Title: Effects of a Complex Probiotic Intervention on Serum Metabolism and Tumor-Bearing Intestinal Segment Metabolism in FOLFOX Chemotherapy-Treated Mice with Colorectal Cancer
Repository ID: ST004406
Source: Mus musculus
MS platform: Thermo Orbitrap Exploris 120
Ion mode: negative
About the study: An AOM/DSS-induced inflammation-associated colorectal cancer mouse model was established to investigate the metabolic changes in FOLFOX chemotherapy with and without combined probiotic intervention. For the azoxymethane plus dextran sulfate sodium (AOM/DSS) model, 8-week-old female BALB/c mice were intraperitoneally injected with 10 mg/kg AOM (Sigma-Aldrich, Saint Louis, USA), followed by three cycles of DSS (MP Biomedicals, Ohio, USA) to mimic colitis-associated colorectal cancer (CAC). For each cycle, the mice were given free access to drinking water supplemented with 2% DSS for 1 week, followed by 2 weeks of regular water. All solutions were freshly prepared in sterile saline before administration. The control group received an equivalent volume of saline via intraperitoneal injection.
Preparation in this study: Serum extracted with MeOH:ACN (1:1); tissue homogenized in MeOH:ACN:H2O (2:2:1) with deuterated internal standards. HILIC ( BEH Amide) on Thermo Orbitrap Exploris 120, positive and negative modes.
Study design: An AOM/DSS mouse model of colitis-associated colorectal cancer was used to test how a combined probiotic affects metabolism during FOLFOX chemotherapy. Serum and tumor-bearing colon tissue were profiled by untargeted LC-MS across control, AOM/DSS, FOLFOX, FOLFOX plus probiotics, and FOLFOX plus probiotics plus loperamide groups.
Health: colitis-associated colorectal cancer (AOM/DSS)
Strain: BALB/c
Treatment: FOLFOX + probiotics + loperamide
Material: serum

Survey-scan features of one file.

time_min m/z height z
2.21 255.159 4.1e5 1
2.21 496.303 4.0e5 1
2.21 246.991 3.4e5 -
2.21 257.175 3.0e5 -
2.21 594.339 2.6e5 1
2.21 163.840 7.4e4 -
2.21 135.894 6.8e4 -
2.21 248.972 6.8e4 -
2.21 184.047 6.4e4 -
2.21 177.040 5.8e4 -
2.21 635.282 5.5e4 -
2.22 104.043 1.4e6 -
2.22 302.054 3.6e5 -
2.22 136.891 1.7e5 -
2.22 556.324 1.4e5 -
2.22 173.026 8.4e4 -
2.22 245.894 5.6e4 -
2.22 186.034 4.9e4 -
2.22 157.011 4.8e4 -
2.22 122.024 4.4e4 -
2.22 185.118 3.0e4 -
2.23 115.020 4.3e5 -
2.23 117.055 1.8e5 -
2.23 100.022 6.6e4 -
2.23 144.012 6.2e4 -
2.23 243.967 4.4e4 -
2.23 153.992 4.1e4 -
2.23 207.050 3.9e4 -
2.23 172.030 2.8e4 -
2.23 223.133 2.7e4 -
2.25 564.329 4.8e4 -
2.25 315.162 4.6e4 -
2.25 289.036 4.6e4 -
2.25 298.246 3.5e4 -
2.25 186.863 2.5e4 -
2.26 540.329 1.7e5 1
2.26 395.099 1.3e5 -
2.26 568.360 1.3e5 1
2.26 231.067 1.1e5 -
2.26 802.557 7.4e4 -
2.26 188.971 7.4e4 -
2.26 830.588 6.0e4 -
2.26 187.009 5.9e4 -
2.26 158.118 5.6e4 -
2.26 167.836 5.3e4 -
2.26 747.564 5.1e4 -
2.26 302.098 4.9e4 -
2.26 274.061 4.5e4 -
2.26 171.946 4.5e4 -
2.26 804.572 3.9e4 -
2.26 285.170 3.0e4 -
2.26 250.144 2.5e4 -
2.26 259.062 2.4e4 -
2.27 306.057 1.6e6 1
2.27 242.077 8.7e5 1
2.27 328.039 7.7e5 1
2.27 202.987 1.9e5 1
2.27 269.066 1.9e5 -
2.27 127.001 1.6e5 -
2.27 344.013 1.6e5 -
2.27 217.052 1.6e5 -
2.27 153.030 1.6e5 -
2.27 218.121 1.4e5 -
2.27 301.020 1.4e5 -
2.27 188.092 1.1e5 -
2.27 183.040 1.0e5 -
2.27 487.131 9.0e4 -
2.27 253.144 7.2e4 -
2.27 350.064 6.6e4 -
2.27 355.075 6.0e4 -
2.27 265.043 4.9e4 -
2.27 142.975 4.5e4 -
2.27 278.054 4.4e4 -
2.27 584.388 4.1e4 -
2.27 394.102 2.9e4 -
2.27 327.253 2.9e4 -
2.27 105.989 2.8e4 -
2.27 899.527 2.8e4 -
2.27 221.800 2.7e4 -
2.27 224.004 2.4e4 -
2.28 249.185 5.6e4 -
2.28 172.830 3.4e4 -
2.28 254.062 2.9e4 -
2.29 190.858 8.7e4 -
2.29 192.856 6.2e4 -
2.29 213.882 3.5e4 -
2.29 557.222 2.4e4 -
2.31 556.360 1.4e5 -
2.31 243.899 1.1e5 -
2.31 393.264 8.9e4 -
2.31 346.140 4.4e4 -
2.31 845.608 4.0e4 -
2.31 222.951 3.7e4 -
2.31 643.088 3.4e4 -
2.31 195.932 2.9e4 -
2.32 357.213 2.9e5 -
2.32 245.092 1.2e5 -
2.32 307.154 5.4e4 -
2.32 271.191 4.7e4 -
2.32 263.165 3.3e4 -
